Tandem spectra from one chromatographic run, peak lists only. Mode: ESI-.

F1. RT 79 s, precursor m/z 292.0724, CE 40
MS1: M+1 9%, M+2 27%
BIG PEAKS (above 30% of base peak)	242.0798
MID-SIZE PEAKS (5-30%)	78.9579 / 152.9950 / 168.0424

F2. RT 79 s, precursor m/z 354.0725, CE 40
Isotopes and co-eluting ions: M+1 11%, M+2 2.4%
BIG PEAKS (above 30% of base peak)	78.9578 / 96.9684
MID-SIZE PEAKS (5-30%)	354.0719

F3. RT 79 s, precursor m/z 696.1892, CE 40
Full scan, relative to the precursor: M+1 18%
BIG PEAKS (above 30% of base peak)	77.0298 / 78.9583 / 96.9696 / 300.9728 / 301.0152 / 301.1951 / 468.8430 / 470.9640 / 505.7422 / 571.8061

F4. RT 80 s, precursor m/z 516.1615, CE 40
BIG PEAKS (above 30% of base peak)	96.9692 / 110.8987 / 131.0821 / 172.9001 / 174.0890 / 300.9887 / 377.0894
MID-SIZE PEAKS (5-30%)	138.0193 / 172.1915

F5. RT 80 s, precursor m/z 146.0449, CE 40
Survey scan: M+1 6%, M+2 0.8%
BIG PEAKS (above 30% of base peak)	56.8325 / 82.1128 / 96.6743

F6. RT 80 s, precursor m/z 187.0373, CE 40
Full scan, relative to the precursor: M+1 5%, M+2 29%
BIG PEAKS (above 30% of base peak)	125.0965 / 131.0830 / 180.8743 / 187.0391

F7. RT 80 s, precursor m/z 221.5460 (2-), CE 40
BIG PEAKS (above 30% of base peak)	59.0127 / 71.0127 / 85.0284 / 101.0233 / 131.0341 / 214.1478
MID-SIZE PEAKS (5-30%)	57.0335 / 73.0284 / 83.0127 / 89.0232 / 111.0441 / 113.0234 / 129.0185 / 161.0448

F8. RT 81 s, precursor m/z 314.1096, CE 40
BIG PEAKS (above 30% of base peak)	214.9130
MID-SIZE PEAKS (5-30%)	89.0237 / 131.0466 / 300.9794

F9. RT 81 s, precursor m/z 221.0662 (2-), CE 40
BIG PEAKS (above 30% of base peak)	221.0664
MID-SIZE PEAKS (5-30%)	55.0177 / 59.0126 / 71.0127 / 83.0127 / 85.0284 / 89.0233 / 101.0233 / 113.0234 / 129.0185 / 131.0340 / 159.0292 / 161.0450
SMALL PEAKS (below 5%)	103.0026

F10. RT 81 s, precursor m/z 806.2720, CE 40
BIG PEAKS (above 30% of base peak)	300.9741 / 301.0183
MID-SIZE PEAKS (5-30%)	119.0406 / 164.8118 / 460.3001 / 709.1262

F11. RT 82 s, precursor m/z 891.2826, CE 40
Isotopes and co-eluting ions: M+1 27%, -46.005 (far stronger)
BIG PEAKS (above 30% of base peak)	216.7540 / 216.7760 / 300.9924
MID-SIZE PEAKS (5-30%)	116.0506 / 159.0375 / 180.9528 / 216.7961 / 276.1082 / 300.9280 / 452.4935 / 673.0922

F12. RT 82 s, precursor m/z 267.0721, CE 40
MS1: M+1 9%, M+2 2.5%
BIG PEAKS (above 30% of base peak)	267.0725
MID-SIZE PEAKS (5-30%)	59.0127 / 71.0127 / 75.0077 / 85.0284 / 87.0077 / 89.0233 / 113.0234
SMALL PEAKS (below 5%)	57.0334 / 95.0128 / 99.0077 / 103.0039 / 175.0241 / 249.0618

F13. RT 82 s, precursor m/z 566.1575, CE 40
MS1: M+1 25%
BIG PEAKS (above 30% of base peak)	61.9872
MID-SIZE PEAKS (5-30%)	300.9795

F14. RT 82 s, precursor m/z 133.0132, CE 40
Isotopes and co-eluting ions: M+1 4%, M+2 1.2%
BIG PEAKS (above 30% of base peak)	61.5590 / 62.5759 / 62.5791 / 98.4163

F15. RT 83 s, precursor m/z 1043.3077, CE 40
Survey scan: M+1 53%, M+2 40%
BIG PEAKS (above 30% of base peak)	300.9969 / 539.1457
MID-SIZE PEAKS (5-30%)	132.0404 / 221.9880 / 228.7854 / 251.9456 / 253.9869 / 652.4969

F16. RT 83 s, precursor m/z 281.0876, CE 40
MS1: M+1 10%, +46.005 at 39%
BIG PEAKS (above 30% of base peak)	85.0284 / 113.0234 / 281.0880
MID-SIZE PEAKS (5-30%)	59.0127 / 71.0127 / 87.0076 / 205.0713
SMALL PEAKS (below 5%)	57.0335 / 89.0231 / 95.0128 / 101.0242 / 103.0030 / 129.0183 / 249.0621

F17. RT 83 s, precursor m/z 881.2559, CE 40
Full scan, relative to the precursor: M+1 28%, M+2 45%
BIG PEAKS (above 30% of base peak)	301.0072
MID-SIZE PEAKS (5-30%)	134.8382 / 158.8415 / 300.9647 / 366.3074 / 454.0927 / 490.5442 / 710.0839 / 710.2103

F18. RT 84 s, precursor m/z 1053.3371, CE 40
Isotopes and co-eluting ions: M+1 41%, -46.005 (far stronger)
BIG PEAKS (above 30% of base peak)	300.9832 / 710.3294
MID-SIZE PEAKS (5-30%)	154.8401 / 281.8022 / 427.7996 / 680.1711 / 816.6002

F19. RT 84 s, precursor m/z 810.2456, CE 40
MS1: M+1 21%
BIG PEAKS (above 30% of base peak)	300.9775 / 306.0795 / 711.9186
MID-SIZE PEAKS (5-30%)	58.0287 / 116.9325 / 316.3048

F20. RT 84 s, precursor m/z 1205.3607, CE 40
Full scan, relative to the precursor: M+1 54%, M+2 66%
BIG PEAKS (above 30% of base peak)	300.9739 / 301.0163 / 701.1902
MID-SIZE PEAKS (5-30%)	378.8038 / 490.4945 / 625.9789 / 709.6081 / 709.7206

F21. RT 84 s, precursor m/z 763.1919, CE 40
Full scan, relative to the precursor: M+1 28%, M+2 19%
BIG PEAKS (above 30% of base peak)	78.9578 / 96.9684
MID-SIZE PEAKS (5-30%)	301.0022
SMALL PEAKS (below 5%)	197.0587

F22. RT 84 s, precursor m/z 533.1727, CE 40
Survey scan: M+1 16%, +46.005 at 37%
BIG PEAKS (above 30% of base peak)	191.0557
MID-SIZE PEAKS (5-30%)	85.0284 / 301.0048
SMALL PEAKS (below 5%)	191.0266

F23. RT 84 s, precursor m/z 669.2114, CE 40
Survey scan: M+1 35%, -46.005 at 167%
BIG PEAKS (above 30% of base peak)	165.0399 / 301.0043
MID-SIZE PEAKS (5-30%)	75.0084 / 129.0197 / 348.9748

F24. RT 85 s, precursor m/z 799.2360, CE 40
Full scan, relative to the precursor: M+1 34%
BIG PEAKS (above 30% of base peak)	133.0130 / 300.9990
MID-SIZE PEAKS (5-30%)	115.0039 / 159.1300 / 272.2966 / 295.1068 / 299.2422 / 510.3488 / 714.6236

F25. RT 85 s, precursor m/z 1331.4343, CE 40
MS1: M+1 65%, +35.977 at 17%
BIG PEAKS (above 30% of base peak)	301.0053 / 665.2166 / 827.2676
MID-SIZE PEAKS (5-30%)	109.0682 / 113.0237 / 179.0538 / 300.9635 / 372.1436 / 709.9381

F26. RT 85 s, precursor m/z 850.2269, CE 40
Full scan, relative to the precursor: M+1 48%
BIG PEAKS (above 30% of base peak)	78.9586 / 213.8374 / 213.8639 / 300.9781 / 346.0567
MID-SIZE PEAKS (5-30%)	96.9695 / 166.0683

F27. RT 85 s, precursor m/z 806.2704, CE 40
BIG PEAKS (above 30% of base peak)	300.9573 / 301.0087 / 503.1679
MID-SIZE PEAKS (5-30%)	179.9559 / 468.5483

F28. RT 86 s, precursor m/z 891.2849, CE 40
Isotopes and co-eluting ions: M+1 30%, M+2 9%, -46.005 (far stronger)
BIG PEAKS (above 30% of base peak)	97.8716 / 113.1328 / 159.0566 / 300.9730 / 355.9961 / 484.2774

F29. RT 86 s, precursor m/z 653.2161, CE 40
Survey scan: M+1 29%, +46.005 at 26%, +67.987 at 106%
BIG PEAKS (above 30% of base peak)	149.0446 / 300.9799
MID-SIZE PEAKS (5-30%)	58.0594 / 94.0514 / 575.9133

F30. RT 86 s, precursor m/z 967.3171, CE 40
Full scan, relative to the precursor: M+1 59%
BIG PEAKS (above 30% of base peak)	213.7865 / 213.8126
MID-SIZE PEAKS (5-30%)	94.8834 / 127.8975 / 132.0033 / 143.9430 / 162.9402 / 273.1955 / 300.9715 / 301.0107 / 666.1716 / 763.0679

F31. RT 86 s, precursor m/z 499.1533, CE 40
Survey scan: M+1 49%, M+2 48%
BIG PEAKS (above 30% of base peak)	157.0361 / 213.9863
MID-SIZE PEAKS (5-30%)	59.0129 / 97.0040 / 114.0306 / 213.9614 / 300.9814 / 341.1140 / 445.1852
SMALL PEAKS (below 5%)	52.0196 / 60.8975 / 71.0130 / 89.0236 / 386.3590

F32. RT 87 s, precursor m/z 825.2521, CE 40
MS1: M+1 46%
BIG PEAKS (above 30% of base peak)	300.9653 / 301.0087 / 717.3297
MID-SIZE PEAKS (5-30%)	68.0271 / 156.0997 / 177.9354 / 381.3040 / 429.1524 / 438.9357 / 442.3597 / 536.5669

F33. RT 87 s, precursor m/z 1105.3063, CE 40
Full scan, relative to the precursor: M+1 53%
BIG PEAKS (above 30% of base peak)	300.9996 / 710.3282
MID-SIZE PEAKS (5-30%)	96.9696 / 106.8974 / 370.4053 / 819.0551 / 954.8102 / 992.0076

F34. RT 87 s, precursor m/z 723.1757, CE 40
BIG PEAKS (above 30% of base peak)	78.9587 / 96.9694 / 300.9767 / 710.4781
MID-SIZE PEAKS (5-30%)	56.9403 / 62.0412 / 89.9757 / 96.9533 / 96.9605 / 301.0186 / 435.2571 / 521.7466

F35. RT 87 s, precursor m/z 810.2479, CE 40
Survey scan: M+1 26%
BIG PEAKS (above 30% of base peak)	300.9651 / 301.0082 / 715.0731
MID-SIZE PEAKS (5-30%)	139.0254 / 306.0807 / 528.4814

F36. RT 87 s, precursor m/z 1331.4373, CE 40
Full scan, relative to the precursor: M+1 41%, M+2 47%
BIG PEAKS (above 30% of base peak)	300.9629 / 301.0066 / 665.2072 / 710.3683 / 827.2672
MID-SIZE PEAKS (5-30%)	113.8956 / 179.0564 / 280.7325 / 514.3022 / 836.1360

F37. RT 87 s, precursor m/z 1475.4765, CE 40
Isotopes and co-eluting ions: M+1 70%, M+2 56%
BIG PEAKS (above 30% of base peak)	300.9885 / 1475.4812
MID-SIZE PEAKS (5-30%)	179.0547 / 211.1518 / 340.8041 / 371.6650 / 606.3702 / 855.1653 / 898.1640

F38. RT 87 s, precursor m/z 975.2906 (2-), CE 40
BIG PEAKS (above 30% of base peak)	300.9655 / 301.0085 / 711.2018
MID-SIZE PEAKS (5-30%)	163.1443 / 203.0491 / 258.4115 / 404.9217 / 405.5605 / 568.6506 / 1027.8865 / 1103.6135

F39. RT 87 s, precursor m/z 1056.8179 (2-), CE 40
BIG PEAKS (above 30% of base peak)	173.6621 / 221.5651 / 221.5853 / 300.9714 / 301.0267 / 547.6928 / 1860.3707
MID-SIZE PEAKS (5-30%)	311.8593 / 324.8519 / 515.4422 / 705.0883 / 1198.6210 / 1763.1656

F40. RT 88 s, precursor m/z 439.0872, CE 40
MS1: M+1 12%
BIG PEAKS (above 30% of base peak)	78.9579 / 96.9691
MID-SIZE PEAKS (5-30%)	96.9597 / 439.0862

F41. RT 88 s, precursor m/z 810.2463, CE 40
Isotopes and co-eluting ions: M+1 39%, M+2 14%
BIG PEAKS (above 30% of base peak)	300.9818
MID-SIZE PEAKS (5-30%)	60.0268 / 143.0481 / 306.0825 / 599.7607 / 709.9157 / 710.0320

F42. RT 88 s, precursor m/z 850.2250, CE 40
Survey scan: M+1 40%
BIG PEAKS (above 30% of base peak)	300.9944
MID-SIZE PEAKS (5-30%)	78.9583 / 217.2193 / 346.0612 / 468.5585 / 714.8817

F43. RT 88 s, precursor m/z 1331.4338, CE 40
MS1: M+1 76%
BIG PEAKS (above 30% of base peak)	301.0005 / 665.2151 / 827.2657
MID-SIZE PEAKS (5-30%)	122.1333 / 300.9473 / 301.0505 / 604.8964 / 714.8069 / 715.0253

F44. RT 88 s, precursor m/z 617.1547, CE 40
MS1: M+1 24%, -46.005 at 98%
BIG PEAKS (above 30% of base peak)	112.9857 / 300.9954
MID-SIZE PEAKS (5-30%)	68.9948 / 155.1654 / 217.1718 / 299.3654

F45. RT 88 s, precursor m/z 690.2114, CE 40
BIG PEAKS (above 30% of base peak)	100.0401 / 142.0519 / 296.8016 / 300.9678 / 301.0133 / 644.8503
MID-SIZE PEAKS (5-30%)	180.0830 / 506.5562

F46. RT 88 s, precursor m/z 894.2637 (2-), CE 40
BIG PEAKS (above 30% of base peak)	300.9863 / 710.2671
MID-SIZE PEAKS (5-30%)	177.7114 / 196.6103 / 211.9642 / 212.0943 / 269.8921 / 451.8747 / 1594.8740

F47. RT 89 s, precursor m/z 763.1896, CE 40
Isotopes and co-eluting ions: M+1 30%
BIG PEAKS (above 30% of base peak)	78.9579 / 96.9600 / 96.9696
MID-SIZE PEAKS (5-30%)	300.9831 / 301.0254
SMALL PEAKS (below 5%)	122.8936 / 175.0962 / 635.5613

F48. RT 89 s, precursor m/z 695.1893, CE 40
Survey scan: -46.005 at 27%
BIG PEAKS (above 30% of base peak)	191.0555 / 300.9748 / 301.0185
MID-SIZE PEAKS (5-30%)	70.0987 / 404.3044

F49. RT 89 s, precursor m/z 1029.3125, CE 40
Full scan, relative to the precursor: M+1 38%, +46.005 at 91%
BIG PEAKS (above 30% of base peak)	300.9796 / 525.1517
MID-SIZE PEAKS (5-30%)	153.0169 / 179.1290 / 243.0523 / 337.9576 / 870.7430

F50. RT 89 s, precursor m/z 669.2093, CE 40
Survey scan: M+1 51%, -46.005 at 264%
BIG PEAKS (above 30% of base peak)	165.0397 / 300.9807
MID-SIZE PEAKS (5-30%)	55.9277 / 75.0081 / 165.0264 / 206.8826 / 274.9608 / 436.0529

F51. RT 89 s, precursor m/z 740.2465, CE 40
BIG PEAKS (above 30% of base peak)	300.9683 / 301.0117
MID-SIZE PEAKS (5-30%)	74.0247 / 236.0803 / 405.0361 / 422.5156

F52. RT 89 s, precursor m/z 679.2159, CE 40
BIG PEAKS (above 30% of base peak)	89.0353 / 132.0419 / 175.0482 / 295.0775 / 300.9825 / 312.9076 / 443.3318 / 542.8835
MID-SIZE PEAKS (5-30%)	60.8880 / 134.0294 / 170.8457

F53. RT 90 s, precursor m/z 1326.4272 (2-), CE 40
BIG PEAKS (above 30% of base peak)	216.4592
MID-SIZE PEAKS (5-30%)	301.0044 / 762.5257 / 910.9745 / 953.1957 / 1036.0325 / 2577.7119

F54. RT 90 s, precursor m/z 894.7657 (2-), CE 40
BIG PEAKS (above 30% of base peak)	300.9828
MID-SIZE PEAKS (5-30%)	203.6250 / 209.2514 / 422.2434 / 511.6562 / 712.4078 / 772.7087 / 1342.5450

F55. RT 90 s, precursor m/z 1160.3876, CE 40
BIG PEAKS (above 30% of base peak)	300.9965 / 711.4914
MID-SIZE PEAKS (5-30%)	163.8466 / 208.1208 / 622.1323 / 654.0707

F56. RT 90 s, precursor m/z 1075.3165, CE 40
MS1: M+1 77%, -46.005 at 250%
BIG PEAKS (above 30% of base peak)	300.9702 / 301.0136 / 710.0728
MID-SIZE PEAKS (5-30%)	106.1207 / 376.7978 / 485.7933 / 637.8990 / 772.7874

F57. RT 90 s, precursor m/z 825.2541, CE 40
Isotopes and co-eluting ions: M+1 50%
BIG PEAKS (above 30% of base peak)	214.6545
MID-SIZE PEAKS (5-30%)	62.4159 / 64.5221 / 65.4583 / 67.9111 / 80.6750 / 83.2908 / 90.8041 / 91.3916 / 105.8692 / 138.4876 / 237.7123 / 264.4967 / 301.0070

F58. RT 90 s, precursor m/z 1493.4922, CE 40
BIG PEAKS (above 30% of base peak)	300.9818 / 709.9792
MID-SIZE PEAKS (5-30%)	159.0926 / 187.1375 / 298.7372 / 301.1538 / 309.6849 / 989.3141 / 1035.3722 / 1198.0146 / 1476.9219

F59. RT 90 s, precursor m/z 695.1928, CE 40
BIG PEAKS (above 30% of base peak)	191.0560 / 213.7640 / 213.7855 / 300.9964
MID-SIZE PEAKS (5-30%)	100.0662 / 107.9644 / 193.9500 / 213.8095 / 213.8719 / 386.0833 / 415.7465 / 562.1315

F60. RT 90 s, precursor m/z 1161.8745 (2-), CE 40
BIG PEAKS (above 30% of base peak)	214.9601 / 214.9857
MID-SIZE PEAKS (5-30%)	172.6067 / 180.2961 / 300.9694 / 352.6383 / 833.2300 / 1565.0525 / 1900.3958

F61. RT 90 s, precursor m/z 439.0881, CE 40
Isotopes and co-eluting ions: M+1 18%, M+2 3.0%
BIG PEAKS (above 30% of base peak)	96.9600 / 96.9694
MID-SIZE PEAKS (5-30%)	78.9579 / 439.0875

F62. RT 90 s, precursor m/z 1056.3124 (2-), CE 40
BIG PEAKS (above 30% of base peak)	217.5072
MID-SIZE PEAKS (5-30%)	159.9324 / 161.3672 / 217.4827 / 300.9813 / 349.2678 / 395.7102 / 419.9328 / 875.9909 / 931.7552 / 975.8763

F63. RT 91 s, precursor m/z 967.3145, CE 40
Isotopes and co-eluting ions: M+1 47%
BIG PEAKS (above 30% of base peak)	300.9996
MID-SIZE PEAKS (5-30%)	84.0340 / 88.0491 / 253.0262 / 381.9075 / 485.3937 / 710.0579 / 710.1962 / 774.9557

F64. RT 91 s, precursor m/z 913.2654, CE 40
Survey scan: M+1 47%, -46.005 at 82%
BIG PEAKS (above 30% of base peak)	300.9507 / 300.9639 / 301.0118 / 710.2141
MID-SIZE PEAKS (5-30%)	180.0523 / 466.7343

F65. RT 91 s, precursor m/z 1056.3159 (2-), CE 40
BIG PEAKS (above 30% of base peak)	215.4313 / 215.4573
MID-SIZE PEAKS (5-30%)	145.2739 / 174.4203 / 191.5128 / 300.9821 / 301.0153 / 564.1404 / 770.4996

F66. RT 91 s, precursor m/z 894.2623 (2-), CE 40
BIG PEAKS (above 30% of base peak)	300.9882
MID-SIZE PEAKS (5-30%)	162.6119 / 357.3546 / 512.4461 / 709.5035 / 925.3895 / 985.4280 / 998.0018 / 1313.9612

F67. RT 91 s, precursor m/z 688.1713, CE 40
BIG PEAKS (above 30% of base peak)	214.7666 / 214.7872 / 214.8070 / 300.9869
MID-SIZE PEAKS (5-30%)	78.9583 / 273.9258 / 290.2331 / 346.0614

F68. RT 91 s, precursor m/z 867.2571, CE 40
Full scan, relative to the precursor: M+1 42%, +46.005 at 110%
BIG PEAKS (above 30% of base peak)	300.9969
MID-SIZE PEAKS (5-30%)	132.0715 / 187.1215 / 194.8554 / 217.0319 / 300.9429 / 349.9508 / 436.9968 / 442.7998

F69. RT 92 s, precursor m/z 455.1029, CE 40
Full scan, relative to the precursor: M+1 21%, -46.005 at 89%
BIG PEAKS (above 30% of base peak)	112.9845
MID-SIZE PEAKS (5-30%)	68.9945 / 300.9719 / 301.0156 / 341.1139
SMALL PEAKS (below 5%)	284.9767

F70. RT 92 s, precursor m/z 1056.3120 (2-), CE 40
BIG PEAKS (above 30% of base peak)	301.0015
MID-SIZE PEAKS (5-30%)	195.3371 / 388.9910 / 701.9233 / 709.6204 / 709.7340 / 1433.6915

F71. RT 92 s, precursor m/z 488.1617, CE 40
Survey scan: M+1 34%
BIG PEAKS (above 30% of base peak)	146.0450
MID-SIZE PEAKS (5-30%)	102.0549 / 128.0358 / 300.9996
SMALL PEAKS (below 5%)	133.9562 / 294.1481 / 316.7388 / 432.8270

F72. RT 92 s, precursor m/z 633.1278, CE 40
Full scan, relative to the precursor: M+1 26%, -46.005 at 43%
BIG PEAKS (above 30% of base peak)	128.0357 / 301.0022
MID-SIZE PEAKS (5-30%)	57.0273 / 67.0737 / 96.9138 / 226.8454 / 244.9681 / 249.7549 / 343.7328 / 448.7640 / 462.2318 / 503.1700 / 523.3074

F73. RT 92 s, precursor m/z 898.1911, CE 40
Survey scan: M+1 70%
BIG PEAKS (above 30% of base peak)	300.9478 / 301.0022
MID-SIZE PEAKS (5-30%)	138.0337 / 266.2988 / 278.3161 / 280.0833 / 313.3603 / 560.4554

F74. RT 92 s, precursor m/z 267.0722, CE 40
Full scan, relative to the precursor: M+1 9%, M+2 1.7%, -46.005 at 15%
BIG PEAKS (above 30% of base peak)	267.0724
MID-SIZE PEAKS (5-30%)	59.0127 / 71.0127 / 75.0077 / 85.0284 / 87.0077 / 89.0233 / 113.0234
SMALL PEAKS (below 5%)	57.0340 / 95.0128 / 99.0077 / 117.0183 / 129.0200 / 249.0618

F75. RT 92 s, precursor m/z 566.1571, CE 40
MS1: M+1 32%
BIG PEAKS (above 30% of base peak)	61.9872
MID-SIZE PEAKS (5-30%)	301.0098
SMALL PEAKS (below 5%)	300.9690 / 566.1608

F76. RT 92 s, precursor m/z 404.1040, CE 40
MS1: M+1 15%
BIG PEAKS (above 30% of base peak)	61.9872
MID-SIZE PEAKS (5-30%)	96.9591 / 300.9808

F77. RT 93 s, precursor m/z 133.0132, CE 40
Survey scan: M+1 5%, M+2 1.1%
BIG PEAKS (above 30% of base peak)	68.3694 / 69.0446 / 70.6924 / 71.0129 / 72.6829 / 81.5969 / 89.9327

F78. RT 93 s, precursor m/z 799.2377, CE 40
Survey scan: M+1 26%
BIG PEAKS (above 30% of base peak)	115.0034 / 133.0134 / 300.9800
MID-SIZE PEAKS (5-30%)	71.9240 / 126.0309 / 752.2089

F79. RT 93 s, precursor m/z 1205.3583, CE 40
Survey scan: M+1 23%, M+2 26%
BIG PEAKS (above 30% of base peak)	301.0013 / 709.7123
MID-SIZE PEAKS (5-30%)	159.2033 / 340.3782 / 501.2684

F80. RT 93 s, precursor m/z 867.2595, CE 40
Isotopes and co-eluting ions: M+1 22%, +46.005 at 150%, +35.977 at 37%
BIG PEAKS (above 30% of base peak)	300.9960
MID-SIZE PEAKS (5-30%)	130.9358 / 186.1113 / 709.7006 / 838.1849

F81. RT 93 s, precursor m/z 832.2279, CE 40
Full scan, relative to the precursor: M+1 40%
BIG PEAKS (above 30% of base peak)	282.2856 / 300.9713 / 301.0197 / 328.0617
MID-SIZE PEAKS (5-30%)	75.9407 / 339.9259

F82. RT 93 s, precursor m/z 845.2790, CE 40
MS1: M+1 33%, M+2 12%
BIG PEAKS (above 30% of base peak)	300.9683 / 301.0099 / 503.1693 / 710.5679
MID-SIZE PEAKS (5-30%)	710.4418 / 773.7117

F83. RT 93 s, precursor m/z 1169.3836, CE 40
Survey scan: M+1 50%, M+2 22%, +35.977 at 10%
BIG PEAKS (above 30% of base peak)	300.9971 / 665.2136
MID-SIZE PEAKS (5-30%)	89.0238 / 96.8759 / 113.0249 / 179.0569 / 289.7236 / 663.0219 / 711.5895

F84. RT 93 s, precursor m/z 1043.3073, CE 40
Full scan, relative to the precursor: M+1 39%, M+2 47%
BIG PEAKS (above 30% of base peak)	77.9905 / 78.8842 / 182.7865 / 241.2574 / 300.9668 / 301.0028 / 301.8940 / 774.5466

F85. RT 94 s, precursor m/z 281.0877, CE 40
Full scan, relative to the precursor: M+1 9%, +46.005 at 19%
BIG PEAKS (above 30% of base peak)	85.0284 / 113.0234 / 281.0880
MID-SIZE PEAKS (5-30%)	59.0127 / 71.0127 / 87.0077 / 205.0718
SMALL PEAKS (below 5%)	57.0335 / 83.0135 / 95.0138 / 103.0036 / 129.0201 / 249.0615

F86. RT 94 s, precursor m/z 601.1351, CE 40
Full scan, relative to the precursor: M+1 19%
BIG PEAKS (above 30% of base peak)	78.9579 / 96.9601 / 96.9695
MID-SIZE PEAKS (5-30%)	301.0068

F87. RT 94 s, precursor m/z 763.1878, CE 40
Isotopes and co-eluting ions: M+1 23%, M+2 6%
BIG PEAKS (above 30% of base peak)	78.9580 / 96.9599 / 96.9694
MID-SIZE PEAKS (5-30%)	192.1199 / 300.9651 / 301.0067 / 709.6089

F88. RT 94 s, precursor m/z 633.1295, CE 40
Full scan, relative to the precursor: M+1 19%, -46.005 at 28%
BIG PEAKS (above 30% of base peak)	128.0353 / 129.0398 / 300.9841 / 301.0323 / 400.9439 / 448.5392 / 503.1755

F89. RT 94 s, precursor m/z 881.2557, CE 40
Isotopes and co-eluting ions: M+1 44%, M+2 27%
BIG PEAKS (above 30% of base peak)	214.2454 / 300.9922
MID-SIZE PEAKS (5-30%)	75.0844 / 214.2703 / 308.0001 / 564.2290

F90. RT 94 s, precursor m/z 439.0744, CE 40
BIG PEAKS (above 30% of base peak)	96.9600 / 96.9694
MID-SIZE PEAKS (5-30%)	78.9579

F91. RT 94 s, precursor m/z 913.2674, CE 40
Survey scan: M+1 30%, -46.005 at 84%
BIG PEAKS (above 30% of base peak)	301.0049
MID-SIZE PEAKS (5-30%)	132.1598 / 240.0012 / 355.9324

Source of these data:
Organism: Triticum aestivum
Mass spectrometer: Thermo Q Exactive HF-X Orbitrap
Preparation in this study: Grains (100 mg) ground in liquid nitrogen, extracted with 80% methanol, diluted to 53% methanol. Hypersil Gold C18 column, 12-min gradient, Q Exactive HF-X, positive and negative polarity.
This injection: material: grain; extract: 80% methanol; strain: Zhengmai 7698; method: negative polarity, C18; cultivar: ZM7698
Study: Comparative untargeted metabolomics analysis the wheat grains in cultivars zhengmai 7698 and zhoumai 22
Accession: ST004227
